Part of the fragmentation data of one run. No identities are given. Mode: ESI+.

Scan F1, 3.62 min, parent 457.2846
(59.0637 4)
(301.1429 7)
(341.2378 12)
(359.2505 4)
(365.3340 12)
(383.3348 31)
(383.3677 3)
(397.2897 3)
(401.2265 13)
(401.3414 11)
(423.2551 3)
(423.2787 3)
(423.3433 100)
(457.2850 25)

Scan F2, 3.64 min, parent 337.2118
(59.0633 100)
(298.3102 96)
(299.3150 31)
(320.2997 8)
(337.2141 9)

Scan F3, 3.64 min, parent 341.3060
(57.0345 2)
(187.0050 3)
(279.0930 4)
(298.3101 100)
(299.3129 31)
(320.2874 8)
(337.2138 10)
(341.3094 13)

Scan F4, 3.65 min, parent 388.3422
(129.0546 6)
(147.0637 5)
(241.1782 3)
(249.2579 2)
(267.2669 8)
(298.3128 11)
(299.3123 4)
(337.2097 3)
(341.0966 3)
(341.3064 39)
(359.3191 21)
(359.3764 3)
(371.3146 14)
(376.2018 2)
(376.3401 3)
(381.2949 100)

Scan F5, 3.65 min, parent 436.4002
(149.0250 5)
(259.1923 3)
(267.2695 7)
(285.2865 3)
(298.3117 10)
(299.3137 4)
(337.2087 3)
(341.3048 39)
(359.2014 4)
(359.3152 17)
(371.2314 5)
(371.3142 17)
(376.3387 3)
(381.2155 3)
(381.2997 100)
(388.2054 3)
(388.3204 4)
(388.3848 3)
(391.2830 6)
(419.3699 5)
(436.4063 2)

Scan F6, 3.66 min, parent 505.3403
(59.0623 23)
(149.0223 9)
(267.2664 8)
(298.3092 16)
(299.3171 4)
(321.2707 5)
(337.2118 5)
(341.3048 46)
(359.3151 34)
(371.3129 21)
(376.3230 6)
(381.2954 100)
(388.2114 4)
(388.2539 9)
(388.3300 7)
(391.2682 4)
(391.2878 6)
(419.3771 10)
(436.3355 18)
(436.3971 5)
(436.4180 6)
(505.3383 13)

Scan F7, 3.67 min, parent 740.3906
(88.1131 11)
(341.3071 10)
(350.3441 4)
(353.1879 8)
(359.3183 6)
(371.3147 4)
(381.2989 29)
(407.1422 4)
(414.2723 3)
(419.3760 3)
(436.3414 5)
(505.3424 13)
(595.2921 10)
(651.3582 100)
(655.3161 8)
(668.3705 9)
(668.3937 6)
(668.4487 4)
(675.2682 57)
(675.3452 3)
(675.5240 3)
(740.3929 71)

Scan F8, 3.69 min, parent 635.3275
(149.0235 14)
(163.1101 10)
(219.1751 9)
(357.1941 5)
(357.2697 15)
(363.1782 5)
(395.2682 7)
(395.3789 12)
(395.3946 15)
(396.2658 7)
(396.3886 5)
(412.2856 11)
(412.3499 4)
(419.2390 11)
(475.2938 11)
(492.2993 4)
(492.3396 10)
(492.3623 5)
(492.4120 22)
(523.1943 11)
(579.2653 28)
(635.3239 100)

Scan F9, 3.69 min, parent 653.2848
(163.1115 2)
(219.1722 4)
(361.0916 3)
(363.1739 2)
(395.2646 2)
(395.3819 7)
(396.2570 2)
(467.1360 5)
(475.2974 4)
(492.3429 2)
(492.4125 4)
(523.2009 15)
(579.2628 22)
(580.2635 2)
(635.3246 100)
(636.3297 21)
(653.2806 16)

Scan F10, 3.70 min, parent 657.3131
(395.3889 6)
(409.0736 3)
(467.1460 7)
(492.3939 5)
(523.1987 13)
(524.2076 6)
(541.1540 4)
(579.2605 27)
(580.2507 8)
(597.2090 5)
(597.2432 4)
(635.3231 98)
(636.3279 59)
(640.4211 4)
(652.3389 6)
(652.3701 4)
(653.2839 40)
(653.3676 8)
(653.4182 7)
(653.4653 6)
(653.5096 3)
(657.3055 100)

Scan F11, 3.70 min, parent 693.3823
(59.0629 9)
(301.1418 6)
(302.1419 4)
(395.3927 4)
(413.2668 5)
(414.2719 15)
(415.2714 10)
(523.1991 8)
(524.1987 3)
(579.2650 11)
(580.2740 3)
(635.3251 50)
(636.3276 24)
(653.2816 15)
(653.3621 4)
(653.4403 3)
(657.3083 100)
(657.3849 3)
(657.4452 4)
(657.4808 3)
(657.5475 4)
(693.3823 77)

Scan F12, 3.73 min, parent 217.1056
(56.9655 2)
(83.0498 4)
(88.1095 3)
(98.9760 14)
(111.0419 2)
(116.9799 1)
(127.0779 1)
(128.0607 10)
(129.0713 9)
(130.0835 4)
(132.9867 11)
(133.9767 7)
(155.0689 15)
(157.0371 11)
(158.0291 20)
(161.0984 5)
(173.0804 15)
(175.0229 4)
(176.0194 27)
(217.1044 100)

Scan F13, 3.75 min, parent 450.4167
(59.0627 100)
(60.0653 12)
(60.0825 6)
(149.0246 3)
(151.0970 3)
(163.0750 13)
(301.1403 5)
(313.1417 3)
(343.1559 4)
(343.2636 5)
(347.3161 9)
(360.2016 3)
(360.3073 49)
(391.2822 2)
(433.1555 2)

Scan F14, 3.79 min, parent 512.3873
(133.0846 2)
(177.0922 2)
(301.1422 4)
(327.2000 6)
(413.2661 100)
(449.3402 35)
(454.2916 4)
(495.4067 2)

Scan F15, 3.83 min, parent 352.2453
(74.0981 15)
(319.2982 3)
(333.3027 3)
(335.1989 2)
(336.1252 3)
(336.3231 4)
(350.3423 100)

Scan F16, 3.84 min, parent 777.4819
(163.1118 10)
(179.1066 20)
(217.1582 12)
(219.1734 96)
(260.1616 3)
(306.1077 3)
(336.3282 2)
(346.1761 4)
(350.3416 29)
(352.2399 9)
(352.2860 9)
(352.3508 9)
(468.2149 8)
(524.2744 34)
(536.1982 2)
(592.2615 12)
(630.3108 11)
(648.3260 68)
(686.3821 10)
(704.3907 10)
(742.4396 9)
(777.4811 100)

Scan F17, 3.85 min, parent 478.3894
(88.1133 100)
(385.2976 7)
(402.3211 28)
(478.3870 38)

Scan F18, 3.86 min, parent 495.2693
(229.0029 4)
(301.1433 2)
(311.3008 6)
(385.2952 8)
(402.2372 3)
(402.3227 26)
(413.2704 27)
(436.1703 4)
(478.2143 3)
(478.3073 2)
(478.3917 100)

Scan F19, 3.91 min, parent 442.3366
(59.0527 26)
(149.0224 88)
(155.0335 25)
(175.1298 22)
(293.1728 22)
(303.2912 20)
(311.2881 17)
(311.3069 20)
(365.3130 22)
(375.3241 58)
(383.3310 16)
(397.2854 40)
(407.2725 90)
(407.3127 46)
(407.3583 21)
(419.1888 17)
(419.2440 18)
(419.3170 85)
(419.3508 27)
(419.4055 25)
(425.3128 100)
(425.3694 22)

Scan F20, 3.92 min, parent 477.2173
(59.0637 18)
(165.0298 26)
(183.0404 39)
(229.0042 75)
(303.2881 20)
(375.3329 45)
(379.1058 23)
(393.3322 19)
(407.2738 42)
(407.3267 19)
(407.3824 20)
(417.1548 25)
(419.3112 35)
(419.3369 28)
(419.3853 17)
(425.3116 70)
(425.3627 38)
(435.1711 95)
(442.2884 20)
(442.3391 100)
(442.3884 19)
(477.2141 45)

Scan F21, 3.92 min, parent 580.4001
(119.0873 21)
(165.0309 9)
(183.0418 21)
(229.0018 47)
(301.1404 97)
(302.1458 100)
(379.1010 9)
(407.2740 19)
(407.3922 8)
(417.1614 8)
(419.3130 17)
(425.3169 21)
(425.3656 11)
(435.1695 68)
(442.3393 34)
(442.3985 11)
(477.2165 34)
(477.2429 9)
(477.3415 9)
(477.3674 23)
(477.3977 13)
(563.3771 23)

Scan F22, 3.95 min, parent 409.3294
(71.0873 1)
(149.0231 59)
(150.0265 23)
(167.0324 8)
(168.0345 4)
(205.0847 4)
(279.1616 2)
(280.1581 4)
(312.3273 47)
(313.1482 7)
(313.2086 1)
(313.2658 1)
(313.3293 29)
(391.3589 2)
(392.2879 21)
(392.3473 2)
(409.3294 100)

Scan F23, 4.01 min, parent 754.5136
(219.1739 69)
(242.1161 6)
(404.2161 3)
(413.2606 2)
(460.2804 2)
(580.5399 54)
(622.3876 12)
(678.4490 43)
(695.3631 28)
(695.4732 100)
(695.5602 6)
(695.5980 4)
(754.5065 38)

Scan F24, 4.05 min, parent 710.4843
(59.0631 6)
(170.0765 3)
(185.1547 2)
(198.9890 2)
(256.2628 6)
(303.2891 32)
(303.3120 2)
(309.2279 5)
(326.3413 73)
(347.2495 3)
(405.3009 2)
(405.3744 18)
(423.2512 7)
(423.3163 6)
(423.3430 3)
(423.3839 16)
(440.3098 100)
(440.4080 4)
(693.3753 4)
(693.4083 3)
(710.4876 64)

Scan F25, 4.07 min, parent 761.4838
(179.1067 4)
(219.1745 81)
(688.3962 4)
(744.4609 10)
(761.4866 100)

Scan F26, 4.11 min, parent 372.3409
(57.0729 6)
(59.0619 8)
(59.0685 3)
(71.0856 5)
(111.0437 10)
(129.0538 34)
(130.0580 17)
(147.0660 29)
(148.0699 8)
(161.0882 5)
(242.1838 9)
(259.1934 5)
(260.1916 20)
(350.2218 12)
(350.3434 100)
(355.0999 4)
(355.3230 7)
(355.3475 3)
(357.1671 9)
(357.2013 21)
(357.2431 5)
(357.3016 6)

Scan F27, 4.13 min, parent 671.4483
(174.1476 2)
(259.1534 4)
(297.2764 3)
(301.1418 15)
(313.2716 10)
(350.3393 6)
(393.2994 100)
(426.3261 3)
(430.3879 31)
(458.4215 6)
(497.3857 34)
(515.3970 2)
(532.2883 2)
(532.3302 2)
(532.3527 3)
(532.4056 7)
(532.4276 7)
(573.3619 6)
(573.3994 12)
(573.4565 10)
(671.4576 19)

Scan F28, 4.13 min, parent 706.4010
(88.1127 4)
(301.1437 14)
(313.2721 4)
(350.3407 2)
(393.2990 100)
(430.3857 17)
(497.3842 18)
(532.2873 2)
(532.3585 6)
(532.4234 9)
(573.3167 3)
(573.3660 3)
(573.4344 8)
(573.4656 5)
(671.4099 4)
(671.4640 20)
(671.5660 2)
(706.4044 24)

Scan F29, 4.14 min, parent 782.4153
(301.1423 10)
(313.2885 2)
(391.3325 3)
(393.3001 84)
(413.2655 4)
(430.3959 15)
(497.3836 19)
(532.3684 5)
(532.3972 4)
(532.4424 2)
(573.4003 3)
(573.4321 7)
(573.4735 6)
(671.2590 2)
(671.4619 11)
(671.5120 4)
(671.5607 5)
(706.2772 3)
(706.4045 60)
(706.4962 9)
(706.5541 3)
(782.4185 100)

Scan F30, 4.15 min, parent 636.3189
(129.0535 4)
(147.0652 16)
(241.1769 15)
(259.1900 24)
(301.1399 41)
(357.2956 4)
(371.3162 100)
(373.2224 3)
(388.3579 2)
(563.2394 2)
(589.2975 2)
(619.2951 60)

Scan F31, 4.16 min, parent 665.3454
(119.0858 5)
(129.0502 2)
(133.0622 3)
(147.0656 4)
(237.1598 2)
(237.1719 3)
(241.1812 6)
(259.1917 21)
(301.1400 28)
(301.2561 3)
(371.2038 3)
(371.3149 71)
(371.3532 2)
(388.3418 6)
(563.2255 3)
(589.2753 4)
(589.2982 4)
(619.2955 100)
(636.3148 11)
(636.3630 2)
(636.4593 2)
(665.3391 11)

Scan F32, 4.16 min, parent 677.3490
(59.0619 17)
(133.0652 3)
(237.1657 9)
(241.1802 7)
(259.1920 15)
(301.1433 38)
(371.2502 3)
(371.3161 73)
(388.3376 7)
(411.1917 5)
(429.1824 3)
(563.2291 6)
(589.2840 17)
(589.3104 3)
(619.2973 100)
(636.3324 18)
(636.4217 3)
(636.4412 7)
(665.3519 21)
(665.4094 3)
(665.4755 8)
(677.3438 36)

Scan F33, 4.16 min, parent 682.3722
(119.0852 11)
(133.0646 14)
(237.1645 12)
(259.1924 11)
(301.1389 19)
(307.1184 6)
(371.3176 55)
(411.1902 6)
(441.1924 6)
(589.2759 7)
(619.2919 100)
(636.3196 10)
(636.4384 5)
(641.2765 36)
(665.3516 43)
(665.4503 4)
(665.5291 4)
(677.3420 31)
(677.3817 11)
(677.4444 6)
(677.4965 31)
(682.3647 14)

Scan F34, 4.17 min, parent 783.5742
(163.1114 4)
(219.1744 85)
(393.2988 8)
(413.2664 4)
(672.4000 3)
(728.4652 16)
(745.4933 100)
(783.5800 3)

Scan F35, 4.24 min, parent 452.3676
(59.0619 3)
(88.1125 1)
(89.0596 1)
(133.0868 3)
(156.1364 2)
(174.1470 11)
(196.1282 1)
(239.1497 11)
(351.2542 3)
(369.2673 20)
(387.2800 5)
(392.2652 1)
(392.2856 1)
(410.2837 1)
(411.2758 1)
(411.3020 1)
(411.3204 1)
(417.3271 1)
(417.3532 1)
(417.3789 1)
(435.3700 7)
(452.3728 100)

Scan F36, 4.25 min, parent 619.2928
(174.1492 3)
(239.1492 3)
(361.1603 1)
(369.2687 12)
(387.2820 3)
(411.2974 2)
(417.2222 2)
(435.3706 3)
(452.3727 58)
(507.1780 1)
(533.2278 2)
(563.2370 5)
(589.2860 13)
(619.2982 100)

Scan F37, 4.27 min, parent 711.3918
(59.0627 8)
(369.2674 3)
(452.3710 16)
(533.2281 2)
(563.2323 3)
(589.2848 13)
(619.2961 100)
(619.3817 6)
(619.4412 11)
(619.5102 6)
(711.3912 96)

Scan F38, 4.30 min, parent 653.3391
(59.0626 2)
(184.0729 45)
(283.1113 2)
(326.3434 18)
(375.3170 2)
(391.1111 2)
(400.3788 10)
(405.3096 6)
(413.2637 3)
(447.1651 10)
(597.2875 2)
(630.4257 2)
(647.2985 2)
(647.3703 4)
(647.4336 10)
(647.5078 100)
(653.3405 83)

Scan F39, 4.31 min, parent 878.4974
(447.1685 2)
(647.5115 16)
(653.3406 24)
(653.5017 2)
(693.4871 97)
(878.4957 100)

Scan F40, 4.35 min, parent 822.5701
(184.0725 13)
(592.3104 2)
(592.4471 100)
(804.5553 33)
(822.5634 40)

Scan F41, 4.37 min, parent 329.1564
(59.0633 10)
(98.9839 10)
(119.0844 3)
(141.0953 3)
(157.0096 2)
(157.0836 3)
(157.1028 3)
(174.9925 32)
(176.9873 18)
(183.0652 3)
(183.0798 5)
(228.1244 3)
(247.0043 3)
(250.9950 6)
(251.0050 6)
(253.0000 14)
(255.1162 5)
(283.1526 5)
(312.1534 5)
(312.1978 2)
(312.3253 100)
(329.1533 67)

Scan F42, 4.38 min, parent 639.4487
(59.0629 5)
(174.9898 4)
(176.9885 3)
(219.1751 100)
(251.0026 6)
(252.9976 5)
(301.1404 45)
(302.1432 33)
(312.1541 3)
(312.3275 39)
(329.0099 11)
(329.1455 4)
(329.1935 97)
(329.2374 3)
(329.2606 3)
(329.2874 5)
(329.3260 3)
(583.2388 5)
(621.4178 3)
(622.3140 29)
(622.4241 5)
(639.4531 59)

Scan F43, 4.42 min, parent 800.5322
(59.0619 6)
(149.0227 23)
(150.0287 3)
(167.0345 3)
(184.0713 4)
(251.2423 2)
(252.2408 4)
(275.1641 4)
(280.1649 1)
(293.1764 5)
(360.3281 2)
(391.2818 10)
(392.2904 16)
(393.2916 8)
(419.1895 2)
(419.2398 4)
(419.3164 43)
(419.3700 9)
(741.5076 1)
(744.4609 1)
(782.5656 6)
(800.5354 100)

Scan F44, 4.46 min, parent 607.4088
(163.0737 2)
(174.1496 3)
(203.1248 2)
(311.2974 4)
(321.3170 2)
(360.3248 100)
(427.3814 7)
(444.3457 3)
(444.4072 33)

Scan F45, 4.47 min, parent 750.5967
(184.0738 2)
(311.2905 2)
(360.3239 47)
(413.2670 100)
(444.4045 15)
(607.2852 4)
(607.3218 15)
(607.3633 4)
(607.4032 16)
(607.4752 11)
(750.6022 10)

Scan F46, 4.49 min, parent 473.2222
(147.0199 11)
(147.1156 5)
(165.0311 9)
(210.9923 3)
(229.0017 5)
(303.3063 2)
(305.0345 4)
(321.3158 4)
(338.3422 29)
(361.0974 9)
(417.1606 100)
(473.2229 49)

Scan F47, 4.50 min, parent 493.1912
(147.0203 8)
(147.1159 5)
(159.0796 5)
(165.0311 9)
(210.9907 3)
(223.0523 13)
(229.0025 5)
(241.0604 5)
(287.0229 2)
(305.0350 6)
(338.3427 13)
(361.0950 9)
(417.1603 100)
(473.2219 47)
(493.1906 49)

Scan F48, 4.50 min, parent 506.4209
(88.1125 4)
(147.0191 3)
(147.1133 3)
(159.0786 5)
(165.0319 4)
(215.0840 2)
(223.0507 19)
(229.0038 2)
(241.0616 11)
(279.1148 2)
(287.0244 4)
(305.0335 8)
(335.1755 3)
(338.3383 9)
(361.0965 7)
(417.1559 97)
(437.1302 5)
(473.2231 43)
(473.3221 2)
(493.1856 100)
(493.3706 2)

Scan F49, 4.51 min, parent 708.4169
(88.1129 10)
(184.0723 3)
(417.1594 3)
(493.1918 4)
(679.3653 100)
(708.4166 55)

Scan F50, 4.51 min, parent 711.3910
(59.0627 3)
(184.0729 7)
(493.1963 4)
(679.3647 100)
(690.4856 3)
(708.4180 90)
(708.4965 57)
(711.3873 27)

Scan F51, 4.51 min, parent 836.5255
(184.0756 3)
(391.2833 2)
(651.5344 4)
(679.3617 100)
(690.4824 4)
(708.4131 93)
(708.5005 55)
(711.3906 36)
(711.5128 4)
(819.5018 3)
(836.5244 23)

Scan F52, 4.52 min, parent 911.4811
(385.2743 19)
(407.2551 4)
(505.2340 33)
(651.5318 3)
(679.3630 24)
(708.4210 27)
(708.4972 18)
(711.3937 10)
(836.5207 16)
(849.5160 3)
(867.5344 11)
(889.4954 100)
(911.4850 50)

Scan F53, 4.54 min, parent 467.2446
(335.1740 2)
(361.1003 4)
(393.3745 5)
(411.3722 3)
(411.3905 7)
(417.1588 57)
(429.2447 8)
(429.3976 2)
(451.3749 100)
(467.2470 37)

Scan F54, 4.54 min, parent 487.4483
(59.0631 12)
(279.1117 2)
(361.0944 6)
(393.3712 3)
(411.3900 7)
(417.1570 50)
(429.2524 7)
(429.3182 4)
(451.3748 100)
(467.2451 55)
(467.2928 2)
(467.3841 2)

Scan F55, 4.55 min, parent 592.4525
(229.0056 2)
(335.1778 1)
(361.0877 3)
(411.3879 6)
(417.1588 36)
(429.2488 3)
(451.2886 2)
(451.3767 70)
(467.2456 43)
(467.3168 1)
(467.3582 3)
(487.3099 2)
(487.4248 4)
(487.4565 5)
(592.4525 100)

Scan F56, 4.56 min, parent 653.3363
(377.0927 2)
(453.1129 3)
(509.1878 12)
(565.2532 7)
(605.3098 5)
(621.3112 100)
(626.4108 22)
(638.3392 15)
(643.2918 84)
(643.4458 11)

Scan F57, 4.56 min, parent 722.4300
(102.1283 13)
(509.1876 11)
(565.2491 8)
(592.4436 2)
(605.3150 5)
(621.3118 100)
(626.4151 17)
(638.3417 16)
(643.2914 77)
(643.4451 12)
(653.3381 11)
(722.4257 61)

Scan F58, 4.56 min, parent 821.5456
(350.1681 4)
(377.0872 3)
(453.1180 4)
(488.3385 4)
(509.1771 5)
(509.2191 3)
(565.2499 7)
(568.3281 3)
(592.4528 5)
(605.3140 3)
(621.3096 100)
(626.4105 19)
(638.3405 11)
(643.2936 60)
(643.4310 6)
(643.4666 5)
(653.3413 9)
(653.4818 3)
(722.4318 87)
(722.5378 3)
(722.5629 3)
(786.5204 4)

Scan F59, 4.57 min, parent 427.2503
(55.0587 2)
(59.0606 1)
(88.1097 5)
(137.1352 5)
(149.0266 2)
(211.2550 4)
(213.0043 1)
(214.9875 7)
(215.1386 3)
(223.0900 7)
(229.0015 13)
(243.1757 2)
(271.2173 2)
(279.1131 12)
(281.0831 6)
(335.1233 19)
(335.1745 17)
(335.1984 4)
(335.2216 4)
(335.2630 7)
(427.2508 100)

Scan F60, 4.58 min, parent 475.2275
(229.0019 3)
(361.0999 2)
(417.1589 100)
(418.1618 4)
(419.1650 13)
(427.2441 3)
(441.2990 11)
(475.2234 5)

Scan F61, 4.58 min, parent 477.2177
(215.1428 4)
(223.0520 6)
(271.2080 8)
(279.1153 11)
(305.0329 6)
(335.1781 22)
(361.0957 15)
(417.1596 100)
(418.1659 4)
(419.1633 12)
(427.2625 2)
(441.2977 6)
(475.2273 8)
(475.3244 3)

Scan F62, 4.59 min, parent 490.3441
(213.1616 2)
(215.1417 7)
(223.0530 11)
(241.0613 2)
(243.1742 3)
(271.2071 12)
(279.1147 16)
(305.0320 8)
(305.1325 5)
(335.1760 31)
(361.0955 22)
(361.1915 18)
(417.1596 100)
(417.2580 15)
(418.1598 4)
(419.1671 11)
(427.2470 2)
(441.3020 3)
(473.3164 44)
(475.2337 5)
(475.3073 2)
(477.3693 2)

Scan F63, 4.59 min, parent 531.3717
(59.0623 6)
(215.1419 5)
(223.0511 5)
(241.0651 3)
(243.1743 3)
(249.0703 7)
(271.2047 11)
(279.1115 10)
(305.0344 9)
(305.1315 14)
(335.1801 31)
(361.1001 20)
(361.1934 49)
(417.1596 100)
(417.2599 32)
(419.1632 10)
(473.3165 86)
(475.2299 10)
(477.2101 4)
(477.3792 5)
(490.3512 5)
(531.3701 15)

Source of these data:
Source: Mus musculus
Genotype: wild type
Material: retinal tissue
Time: 1 year old
Title: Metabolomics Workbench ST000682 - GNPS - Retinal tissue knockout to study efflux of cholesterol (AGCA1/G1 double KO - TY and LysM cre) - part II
